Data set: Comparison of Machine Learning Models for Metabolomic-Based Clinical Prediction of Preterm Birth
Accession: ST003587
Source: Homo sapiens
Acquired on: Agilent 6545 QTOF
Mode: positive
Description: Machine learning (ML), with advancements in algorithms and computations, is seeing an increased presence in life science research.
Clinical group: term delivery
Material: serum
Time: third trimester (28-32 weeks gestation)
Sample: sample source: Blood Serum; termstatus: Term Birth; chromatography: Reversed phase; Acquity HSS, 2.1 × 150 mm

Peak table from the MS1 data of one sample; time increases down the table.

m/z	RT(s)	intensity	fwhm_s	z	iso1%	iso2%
837.482	290	4.4e2	12	2	76	-
972.559	290	2.6e2	5	-	-	-
788.464	291	4.3e2	15	-	-	-
951.050	291	3.5e2	6	-	-	-
151.074	291	3.1e2	2	-	-	-
472.283	291	3.0e2	6	-	-	-
538.808	291	1.4e3	15	-	-	-
957.569	291	5.9e2	18	-	-	-
941.544	291	4.8e2	13	1	84	-
461.292	291	4.5e2	12	-	-	-
285.130	291	3.0e2	4	-	-	-
713.412	291	2.6e2	2	-	-	-
207.099	292	8.3e2	3	-	-	-
118.122	292	6.6e2	19	-	-	-
317.155	292	6.6e2	9	-	-	-
172.133	292	4.2e2	7	-	-	-
469.276	292	4.1e2	4	-	-	-
184.003	292	3.3e2	9	-	-	-
525.302	292	3.3e2	15	-	-	-
899.530	292	3.9e2	11	-	-	-
212.125	292	3.8e2	6	-	-	-
516.826	292	3.0e2	4	-	-	-
539.310	293	9.0e2	16	-	-	-
352.164	293	6.3e2	3	-	-	-
372.224	293	5.9e2	3	-	-	-
360.174	293	8.7e2	3	-	-	-
140.107	293	5.5e2	4	-	-	-
789.461	293	3.5e2	18	-	-	-
997.077	293	3.1e2	7	2	135	-
192.942	293	2.8e2	3	-	-	-
181.083	294	1.1e3	4	-	-	-
846.504	294	9.4e2	17	1	43	-
153.055	294	8.4e2	4	-	-	-
601.350	294	4.4e2	15	-	-	-
162.089	294	4.4e2	3	-	-	-
457.232	294	3.6e2	5	-	-	-
949.549	294	2.9e2	2	-	-	-
893.017	294	2.7e2	4	2	135	-
703.412	294	4.4e2	8	-	-	-
958.572	294	3.4e2	14	-	-	-
239.125	294	1.5e3	4	-	-	-
865.004	294	4.0e2	7	-	-	-
809.972	294	3.7e2	10	-	-	-
998.080	294	2.8e2	6	-	-	-
594.343	295	1.3e3	16	1	34	-
348.206	295	5.2e2	7	-	-	-
283.114	295	4.6e2	6	-	-	-
182.087	295	3.4e2	4	-	-	-
233.078	295	1.4e3	3	-	-	-
268.151	295	3.8e2	2	-	-	-
490.282	295	2.5e2	2	-	-	-
465.228	295	4.9e2	3	-	-	-
809.470	295	4.5e2	12	1	75	-
221.078	296	1.1e3	3	-	-	-
340.177	296	9.1e2	4	-	-	-
656.883	296	3.8e2	12	-	-	-
227.125	296	3.6e2	9	-	-	-
435.218	296	4.3e2	6	-	-	-
131.001	296	3.0e2	2	-	-	-
227.089	296	2.5e2	2	-	-	-
636.370	296	2.2e2	2	-	-	-
865.505	296	4.1e2	12	-	-	-
479.246	296	3.7e2	4	-	-	-
649.877	297	1.3e3	16	-	-	-
657.382	297	3.9e2	9	-	-	-
238.143	297	5.2e2	3	-	-	-
265.104	297	4.3e2	6	-	-	-
490.321	297	4.2e2	2	-	-	-
516.826	297	3.3e2	3	-	-	-
948.550	297	3.0e2	5	-	-	-
122.097	297	2.9e2	2	-	-	-
705.912	297	9.3e2	15	2	60	-
329.156	297	7.0e2	4	-	-	-
169.085	297	5.2e2	3	-	-	-
572.360	297	3.0e2	4	-	-	-
288.032	298	1.2e3	3	-	-	-
279.181	298	4.8e2	3	-	-	-
920.537	298	3.9e2	12	2	88	-
356.881	298	2.7e2	6	-	-	-
650.379	298	1.0e3	15	2	40	-
109.064	298	6.7e2	3	-	-	-
140.095	298	4.1e2	2	-	-	-
359.166	298	2.8e2	2	-	-	-
183.101	298	2.8e2	2	-	-	-
465.266	298	7.9e2	5	-	-	-
705.411	299	1.3e3	13	-	-	-
210.110	299	4.9e2	4	-	-	-
712.417	299	4.3e2	15	-	-	-
165.088	299	1.2e3	3	-	-	-
382.188	299	7.4e2	3	-	-	-
211.130	299	8.0e2	3	-	-	-
196.094	299	6.4e2	5	-	-	-
214.917	299	3.5e2	14	-	-	-
636.372	299	3.1e2	2	-	-	-
100.076	300	3.7e2	8	-	-	-
271.114	300	9.7e2	5	-	-	-
872.013	300	8.1e2	13	-	-	-
179.064	300	7.6e2	5	-	-	-
175.073	301	9.4e2	4	-	-	-
817.481	301	5.8e2	14	-	-	-
213.110	301	3.3e2	4	-	-	-
814.479	301	3.0e2	9	-	-	-
146.980	301	3.2e2	5	-	-	-
761.447	301	1.1e3	13	2	53	-
943.989	301	3.5e2	6	-	-	-
691.411	301	2.8e2	5	-	-	-
105.033	302	1.0e3	3	-	-	-
362.190	302	9.2e2	3	-	-	-
219.062	302	8.0e2	3	-	-	-
227.124	302	4.2e2	4	-	-	-
138.530	302	3.5e2	2	-	-	-
372.224	302	3.8e2	3	-	-	-
816.479	302	1.1e3	14	-	-	-
153.091	302	7.0e2	4	-	-	-
873.015	302	5.8e2	13	-	-	-
131.001	302	4.8e2	5	-	-	-
760.944	303	1.1e3	14	-	-	-
239.089	303	1.1e3	8	-	-	-
235.094	303	1.0e3	4	-	-	-
257.098	303	8.8e2	3	-	-	-
768.453	303	4.9e2	14	-	-	-
114.091	303	4.1e2	4	-	-	-
712.919	303	3.7e2	11	-	-	-
260.038	303	3.6e2	3	-	-	-
171.101	303	3.5e2	2	-	-	-
125.541	303	2.9e2	2	-	-	-
182.984	303	2.8e2	4	-	-	-
111.080	303	1.4e3	4	-	-	-
361.182	303	5.7e2	8	-	-	-
215.127	303	5.1e2	5	-	-	-
823.987	303	3.7e2	12	-	-	-
279.120	303	3.0e2	3	-	-	-
816.980	304	1.0e3	14	-	-	-
983.581	304	6.9e2	13	-	-	-
219.099	304	5.8e2	4	-	-	-
404.200	304	4.5e2	3	-	-	-
206.086	304	3.7e2	3	-	-	-
285.129	304	3.5e2	5	-	-	-
184.003	304	3.2e2	4	-	-	-
872.514	304	9.6e2	12	-	-	-
539.302	304	1.5e3	3	-	-	-
199.094	304	1.4e3	4	-	-	-
927.547	305	7.8e2	13	1	75	-
929.049	305	3.6e2	3	-	-	-
880.020	305	3.3e2	4	-	-	-
241.104	305	1.5e3	4	-	-	-
823.485	305	4.5e2	14	1	64	-
767.953	305	4.3e2	13	-	-	-
523.271	305	3.5e2	4	-	-	-
90.976	305	3.0e2	3	-	-	-
392.232	305	5.2e2	8	-	-	-
873.516	305	4.2e2	10	-	-	-
509.291	306	5.6e2	5	-	-	-
199.130	306	4.1e2	3	-	-	-
279.084	306	3.6e2	2	-	-	-
221.114	306	1.3e3	10	-	-	-
983.080	306	5.8e2	13	1	73	-
335.136	306	1.5e3	5	-	-	-
145.070	306	1.3e3	6	-	-	-
928.048	306	8.1e2	12	-	-	-
124.557	306	4.7e2	7	-	-	-
879.519	306	4.4e2	13	-	-	-
189.089	307	1.2e3	3	-	-	-
384.203	307	6.7e2	3	-	-	-
287.146	307	8.1e2	14	-	-	-
211.093	307	4.6e2	15	-	-	-
171.101	307	3.5e2	2	-	-	-
163.007	307	2.9e2	4	-	-	-
207.063	308	1.1e3	3	-	-	-
267.994	308	1.5e3	7	-	-	-
226.968	308	4.6e2	6	-	-	-
253.140	308	4.2e2	16	-	-	-
990.586	308	2.8e2	6	-	-	-
426.213	308	4.4e2	2	-	-	-
317.962	308	3.9e2	5	-	-	-
879.019	309	3.2e2	9	-	-	-
934.549	309	3.1e2	7	-	-	-
309.020	309	3.9e2	5	-	-	-
167.106	309	2.5e2	2	-	-	-
300.216	309	5.2e2	3	-	-	-
774.453	309	4.7e2	10	-	-	-
329.156	309	4.6e2	6	-	-	-
184.003	309	3.0e2	7	-	-	-
146.980	309	2.6e2	2	-	-	-
279.120	310	3.9e2	5	-	-	-
737.431	310	3.2e2	4	-	-	-
251.088	310	9.2e2	4	-	-	-
269.099	311	1.1e3	3	-	-	-
291.111	311	9.5e2	11	-	-	-
583.329	311	6.1e2	3	-	-	-
150.091	311	8.1e2	5	-	-	-
240.120	311	4.3e2	4	-	-	-
131.085	311	3.3e2	3	-	-	-
406.215	312	6.0e2	4	-	-	-
848.498	312	4.3e2	14	-	-	-
811.476	312	4.0e2	9	-	-	-
885.856	312	2.6e2	5	-	-	-
164.104	312	9.2e2	3	-	-	-
212.062	312	7.6e2	3	-	-	-
405.208	312	5.6e2	8	-	-	-
91.007	312	4.9e2	54	-	-	-
110.009	312	2.9e2	2	-	-	-
210.111	313	3.1e2	2	-	-	-
135.044	313	5.2e2	3	-	-	-
553.316	313	3.4e2	2	-	-	-
249.109	313	7.1e2	17	-	-	-
107.513	314	4.2e2	2	-	-	-
252.128	314	3.9e2	8	-	-	-
317.192	314	1.3e3	9	-	-	-
263.125	314	4.1e2	4	-	-	-
885.520	314	3.7e2	11	-	-	-
123.057	315	5.8e2	10	-	-	-
316.172	315	4.6e2	4	-	-	-
922.878	315	3.5e2	8	-	-	-
959.564	315	3.9e2	6	-	-	-
739.740	315	3.8e2	3	-	-	-
491.490	315	3.8e2	2	-	-	-
281.134	315	3.6e2	8	-	-	-
731.757	315	5.9e2	4	2	76	-
207.159	315	5.6e2	11	-	-	-
728.748	315	5.3e2	3	2	70	-
134.071	315	3.9e2	3	-	-	-
275.172	315	3.8e2	2	-	-	-
327.177	315	3.1e2	2	-	-	-
589.311	315	2.9e2	2	-	-	-
243.120	316	5.7e2	7	-	-	-
299.181	316	3.1e2	3	-	-	-
750.731	316	2.7e2	2	-	-	-
283.114	316	1.1e3	4	-	-	-
428.229	316	5.2e2	4	-	-	-
222.110	316	4.2e2	5	-	-	-
740.241	316	3.3e2	2	-	-	-
943.989	316	3.0e2	4	-	-	-
996.586	316	4.0e2	7	-	-	-
736.731	316	3.9e2	2	-	-	-
214.917	316	3.7e2	14	-	-	-
386.240	317	3.6e2	4	-	-	-
325.170	317	2.9e2	2	-	-	-
208.130	317	1.2e3	5	-	-	-
356.880	317	2.8e2	2	-	-	-
206.115	318	7.8e2	4	-	-	-
329.155	318	5.3e2	9	-	-	-
231.158	318	1.2e3	3	-	-	-
321.130	318	1.0e3	8	-	-	-
343.171	318	1.2e3	6	-	-	-
144.061	318	5.0e2	4	-	-	-
295.151	318	4.0e2	14	-	-	-
253.140	319	3.0e2	3	-	-	-
261.109	319	1.3e3	4	-	-	-
479.281	319	1.3e3	7	-	-	-
223.093	320	7.5e2	8	-	-	-
192.942	320	3.8e2	11	-	-	-
146.980	320	2.4e2	3	-	-	-
449.233	320	5.0e2	7	-	-	-
450.241	320	4.4e2	4	-	-	-
110.008	320	3.8e2	7	-	-	-
231.022	321	1.2e3	3	-	-	-
245.114	321	8.0e2	5	-	-	-
267.156	321	6.0e2	4	-	-	-
480.284	321	2.4e2	5	-	-	-
327.176	321	2.5e2	3	-	-	-
193.997	322	3.9e2	26	-	-	-
325.124	322	9.1e2	4	-	-	-
163.073	322	6.5e2	3	-	-	-
265.141	323	3.0e2	3	-	-	-
103.955	323	2.7e2	2	-	-	-
281.135	323	3.8e2	18	-	-	-
275.087	323	2.8e2	2	-	-	-
90.976	323	3.7e2	8	-	-	-
293.136	324	3.6e2	11	-	-	-
253.140	324	2.9e2	3	-	-	-
218.211	324	8.0e2	3	-	-	-
362.222	324	4.4e2	9	-	-	-
122.096	324	3.3e2	7	-	-	-
285.130	324	7.9e2	7	-	-	-
153.091	324	3.6e2	9	-	-	-
313.160	324	3.0e2	4	-	-	-
207.099	325	1.5e3	4	-	-	-
215.065	325	9.4e2	10	-	-	-
472.255	325	3.3e2	2	-	-	-
272.185	325	6.3e2	4	-	-	-
197.117	325	6.1e2	3	-	-	-
209.048	325	4.0e2	10	-	-	-
943.988	325	3.1e2	5	-	-	-
197.078	326	5.7e2	5	-	-	-
237.109	326	1.2e3	5	-	-	-
638.723	326	6.5e2	3	-	-	-
619.749	326	5.0e2	3	2	91	-
163.132	327	1.5e3	4	-	-	-
523.307	327	8.4e2	7	-	-	-
107.070	327	3.2e2	1	-	-	-
145.017	327	2.9e2	2	-	-	-
209.114	327	1.1e3	5	-	-	-
247.086	327	6.2e2	2	-	-	-
493.260	327	3.8e2	5	-	-	-
110.008	327	3.2e2	14	-	-	-
494.268	328	4.3e2	2	-	-	-
146.980	328	3.5e2	7	-	-	-
241.103	328	4.9e2	3	-	-	-
425.299	328	1.1e3	3	-	-	-
101.043	328	5.9e2	3	-	-	-
373.181	328	5.0e2	3	-	-	-
215.126	328	2.8e2	3	-	-	-
64.016	328	2.6e2	5	-	-	-
359.008	329	5.0e2	2	-	-	-
191.068	329	1.1e3	4	-	-	-
265.140	329	2.9e2	4	-	-	-
223.169	329	6.0e2	3	-	-	-
343.171	330	8.9e2	5	-	-	-
287.146	330	8.3e2	4	-	-	-
182.190	330	5.4e2	4	-	-	-
123.081	330	4.8e2	2	-	-	-
70.991	330	2.9e2	6	-	-	-
235.094	330	3.6e2	2	-	-	-
134.547	331	1.2e3	3	-	-	-
273.168	331	9.5e2	3	-	-	-
171.101	331	4.7e2	3	-	-	-
125.541	331	4.7e2	12	-	-	-
214.143	331	4.5e2	3	-	-	-
253.140	331	1.6e3	4	-	-	-
227.125	331	1.3e3	4	-	-	-
211.094	331	1.2e3	4	-	-	-
233.075	331	9.4e2	3	-	-	-
227.059	331	8.6e2	3	-	-	-
139.006	331	4.5e2	3	-	-	-
279.120	331	8.7e2	10	-	-	-
567.333	331	6.0e2	7	-	-	-
106.004	331	4.5e2	11	-	-	-
182.984	331	3.6e2	29	-	-	-
103.955	331	2.4e2	5	-	-	-
345.187	332	4.6e2	9	-	-	-
375.198	332	3.8e2	7	-	-	-
223.093	332	9.7e2	5	-	-	-
215.127	332	4.0e2	3	-	-	-
214.917	332	3.2e2	4	-	-	-
90.008	332	2.9e2	3	-	-	-
299.182	332	2.7e2	2	-	-	-
263.125	333	2.7e2	4	-	-	-
154.123	333	3.7e2	2	-	-	-
225.146	334	4.4e2	4	-	-	-
321.129	334	3.8e2	3	-	-	-
101.059	334	6.6e2	7	-	-	-
137.054	334	3.4e2	3	-	-	-
146.980	334	3.1e2	3	-	-	-
202.017	335	1.1e3	4	-	-	-
283.151	335	1.0e3	3	-	-	-
239.125	335	7.2e2	5	-	-	-
197.115	335	6.9e2	5	-	-	-
208.035	335	6.0e2	4	-	-	-
217.990	335	3.9e2	2	-	-	-
262.986	335	3.2e2	1	-	-	-
269.135	335	1.3e3	6	-	-	-
235.154	335	6.9e2	7	-	-	-
450.274	336	5.5e2	8	-	-	-
229.141	336	3.2e2	3	-	-	-
205.083	337	6.8e2	10	-	-	-
208.130	337	4.2e2	10	-	-	-
86.518	337	5.4e2	6	-	-	-
245.174	337	4.9e2	3	-	-	-
281.098	337	4.1e2	4	-	-	-
611.358	337	3.4e2	4	-	-	-
191.127	338	1.4e3	4	-	-	-
221.078	338	1.3e3	4	-	-	-
188.000	338	1.2e3	3	-	-	-
305.161	338	9.6e2	3	-	-	-
71.085	338	8.3e2	3	-	-	-
105.033	338	6.8e2	4	-	-	-
161.065	338	6.7e2	4	-	-	-
377.046	338	4.7e2	4	-	-	-
321.129	338	4.6e2	4	-	-	-
360.056	338	4.0e2	3	-	-	-
117.091	338	3.6e2	2	-	-	-
251.125	338	1.3e3	4	-	-	-
285.065	338	5.7e2	4	-	-	-
465.199	338	4.8e2	2	-	-	-
112.991	338	4.3e2	4	-	-	-
343.066	338	3.5e2	3	-	-	-
403.228	338	3.2e2	3	-	-	-
98.975	338	2.9e2	3	-	-	-
235.092	338	1.1e3	4	-	-	-
136.056	338	6.5e2	4	-	-	-
217.082	338	5.4e2	4	-	-	-
293.135	338	3.2e2	9	-	-	-
182.985	339	3.2e2	4	-	-	-
265.141	339	4.3e2	10	-	-	-
275.099	339	8.7e2	2	-	-	-
419.224	339	3.9e2	8	-	-	-
303.118	340	3.7e2	2	-	-	-
186.221	340	1.1e3	4	-	-	-
329.156	340	5.6e2	11	-	-	-
184.206	340	3.5e2	3	-	-	-
234.112	340	2.8e2	3	-	-	-
177.088	340	1.1e3	5	-	-	-
167.117	340	3.2e2	3	-	-	-
128.106	341	5.4e2	4	-	-	-
235.129	341	3.6e2	3	-	-	-
267.120	341	7.4e2	15	-	-	-
355.126	341	4.4e2	3	-	-	-
146.980	341	3.1e2	5	-	-	-
181.120	342	5.7e2	3	-	-	-
